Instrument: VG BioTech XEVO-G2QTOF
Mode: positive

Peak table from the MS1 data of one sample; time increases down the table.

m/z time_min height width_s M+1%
147.043 4.04 5.6e2 3 -
664.209 4.04 7.8e2 3 -
653.237 4.04 7.7e2 1 -
611.158 4.04 4.6e2 2 -
516.188 4.05 1.5e3 5 -
503.249 4.05 8.7e2 3 -
251.137 4.05 7.8e2 3 -
177.056 4.05 5.4e2 1 -
653.254 4.05 6.6e2 1 -
780.264 4.05 4.9e2 3 -
447.190 4.05 5.5e2 1 43
441.153 4.06 7.6e2 2 -
175.147 4.06 6.2e2 3 -
667.225 4.07 5.7e2 1 -
241.143 4.07 5.6e2 1 -
175.149 4.07 5.2e2 2 -
224.136 4.07 6.8e2 2 -
181.086 4.07 5.8e2 2 -
205.122 4.07 4.7e2 1 -
503.061 4.07 5.3e2 1 22
227.164 4.07 9.2e2 5 -
573.279 4.08 7.1e2 1 37
196.141 4.08 6.9e2 2 -
314.139 4.08 1.1e3 2 -
301.030 4.08 5.0e2 1 -
924.283 4.09 1.4e3 1 46
227.182 4.09 1.2e3 3 -
434.272 4.09 4.9e2 1 -
924.296 4.09 1.3e3 1 50
622.269 4.09 4.8e2 3 -
607.287 4.09 6.1e2 2 -
778.246 4.09 5.0e2 1 -
899.218 4.09 1.3e3 3 -
173.131 4.10 6.3e2 2 -
924.275 4.11 8.8e2 1 -
182.190 4.11 9.0e2 3 -
371.207 4.11 8.3e2 3 -
572.270 4.11 6.2e2 1 -
227.185 4.12 6.5e2 2 -
133.101 4.12 8.9e2 3 -
251.139 4.12 6.7e2 3 -
182.985 4.12 6.6e2 3 -
110.019 4.13 6.5e2 3 -
544.059 4.13 5.2e2 2 -
667.228 4.13 6.1e2 1 -
950.117 4.13 4.5e2 4 -
606.281 4.13 4.8e2 1 -
466.112 4.13 5.0e2 1 -
477.198 4.14 7.9e2 1 -
466.104 4.14 5.3e2 1 -
110.021 4.14 4.8e2 0 -
285.042 4.14 5.9e2 1 27
899.209 4.14 6.3e2 1 -
646.263 4.14 5.1e2 1 54
285.039 4.15 5.7e2 1 -
448.096 4.15 6.5e2 5 -
477.196 4.15 8.2e2 2 -
625.156 4.15 9.5e2 1 -
695.286 4.15 4.5e2 1 -
625.164 4.16 9.1e2 3 -
662.247 4.16 5.6e2 1 -
447.092 4.16 8.8e2 6 -
662.272 4.16 6.8e2 3 -
662.260 4.16 8.9e2 3 29
667.219 4.16 7.8e2 3 -
620.248 4.16 5.2e2 3 -
648.207 4.16 8.3e2 3 -
347.127 4.17 4.7e2 3 -
576.263 4.19 6.8e2 2 -
668.241 4.19 8.5e2 2 -
667.240 4.19 5.7e2 2 -
668.214 4.19 5.7e2 2 -
707.230 4.19 5.7e2 2 -
345.147 4.19 7.0e2 1 -
507.205 4.20 1.4e3 3 -
668.257 4.20 5.4e2 2 -
371.202 4.20 5.2e2 1 25
595.161 4.20 4.7e2 1 -
163.039 4.20 8.5e2 5 -
251.134 4.20 6.3e2 1 -
669.238 4.20 5.6e2 2 -
707.240 4.20 7.6e2 3 37
834.273 4.20 1.1e3 1 -
650.234 4.21 8.7e2 3 31
465.102 4.21 5.5e2 1 -
707.254 4.21 7.2e2 3 -
835.274 4.21 4.8e2 2 -
668.243 4.21 9.6e2 1 -
233.119 4.21 4.6e2 2 -
648.213 4.21 1.5e3 4 39
803.198 4.21 5.0e2 1 -
503.250 4.21 4.7e2 3 -
625.160 4.22 4.8e2 2 -
649.223 4.22 5.6e2 1 -
668.225 4.22 5.1e2 1 -
834.271 4.22 9.9e2 1 -
527.191 4.22 5.7e2 3 53
835.286 4.23 4.9e2 2 -
582.207 4.23 7.8e2 2 -
191.140 4.23 4.8e2 3 -
111.020 4.23 4.6e2 1 -
610.197 4.23 4.5e2 2 -
206.045 4.23 5.6e2 4 -
706.214 4.23 4.9e2 1 -
630.197 4.24 7.0e2 3 38
545.200 4.24 4.9e2 2 -
509.184 4.24 4.9e2 1 -
207.137 4.24 7.2e2 6 -
630.206 4.24 6.4e2 2 -
451.104 4.24 6.1e2 0 -
634.232 4.25 1.2e3 3 -
622.260 4.25 6.9e2 2 -
344.154 4.25 4.9e2 1 -
652.242 4.25 1.4e3 1 -
545.209 4.26 6.6e2 1 42
653.245 4.26 5.1e2 3 59
652.250 4.26 1.1e3 1 -
225.149 4.26 5.2e2 4 -
706.231 4.26 1.5e3 2 43
632.206 4.26 4.8e2 1 -
622.266 4.26 5.5e2 2 -
312.124 4.26 1.4e3 2 -
233.119 4.26 5.0e2 4 -
193.159 4.27 6.6e2 2 -
664.205 4.27 5.0e2 2 -
291.098 4.27 1.5e3 2 -
245.092 4.27 8.2e2 2 -
632.216 4.27 5.7e2 3 52
652.229 4.27 7.3e2 1 -
610.188 4.27 5.6e2 1 -
695.300 4.27 4.7e2 3 59
741.406 4.28 6.7e2 2 -
641.154 4.28 5.1e2 1 -
618.239 4.28 8.6e2 3 -
628.170 4.28 8.0e2 1 -
273.089 4.28 6.2e2 2 -
668.234 4.28 6.1e2 1 -
236.143 4.28 9.6e2 3 -
637.245 4.28 7.7e2 2 -
302.630 4.28 4.5e2 2 -
610.167 4.29 8.6e2 2 -
695.279 4.29 5.2e2 1 -
706.248 4.29 5.7e2 1 -
580.194 4.29 1.4e3 3 -
604.261 4.29 6.5e2 3 -
372.209 4.29 1.0e3 3 -
529.201 4.29 6.5e2 3 -
668.245 4.29 4.5e2 1 -
450.112 4.30 1.4e3 6 25
245.089 4.30 4.6e2 1 -
629.171 4.30 5.1e2 1 -
372.213 4.30 6.1e2 1 -
668.237 4.31 6.6e2 1 -
416.258 4.31 5.3e2 1 -
287.052 4.31 4.9e2 1 -
177.055 4.32 7.3e2 3 -
265.107 4.32 5.9e2 3 -
225.147 4.32 5.2e2 2 -
610.174 4.32 5.2e2 1 -
416.265 4.32 7.8e2 4 -
205.087 4.32 5.4e2 3 -
207.141 4.32 5.0e2 1 -
618.241 4.33 6.2e2 1 -
581.206 4.33 8.7e2 3 -
236.143 4.33 6.9e2 3 -
401.160 4.33 1.3e3 3 -
409.163 4.33 1.1e3 3 -
137.096 4.33 1.1e3 4 -
627.172 4.33 8.0e2 1 -
566.177 4.34 5.3e2 1 -
566.152 4.34 7.6e2 1 16
134.106 4.34 4.7e2 1 -
251.138 4.34 4.6e2 2 -
653.232 4.34 6.8e2 3 -
512.200 4.35 1.1e3 3 -
636.247 4.35 9.2e2 2 -
192.146 4.35 1.2e3 3 -
668.233 4.35 6.4e2 1 -
620.250 4.36 1.0e3 3 33
207.137 4.36 5.0e2 4 -
405.129 4.36 1.2e3 3 -
110.020 4.37 4.9e2 1 -
173.132 4.37 4.7e2 2 -
653.248 4.37 5.5e2 2 -
622.261 4.37 5.4e2 1 -
563.193 4.37 1.2e3 3 -
210.160 4.38 4.9e2 1 -
163.039 4.38 9.2e2 3 -
667.218 4.38 7.8e2 1 -
375.233 4.38 4.5e2 3 -
375.240 4.39 5.5e2 2 -
705.231 4.39 1.3e3 2 58
775.280 4.39 6.4e2 2 -
836.311 4.39 5.5e2 1 -
705.249 4.39 7.3e2 1 -
579.196 4.40 1.4e3 1 -
560.264 4.40 5.5e2 1 -
706.248 4.40 5.8e2 1 -
579.189 4.40 1.3e3 3 -
560.269 4.40 6.3e2 2 -
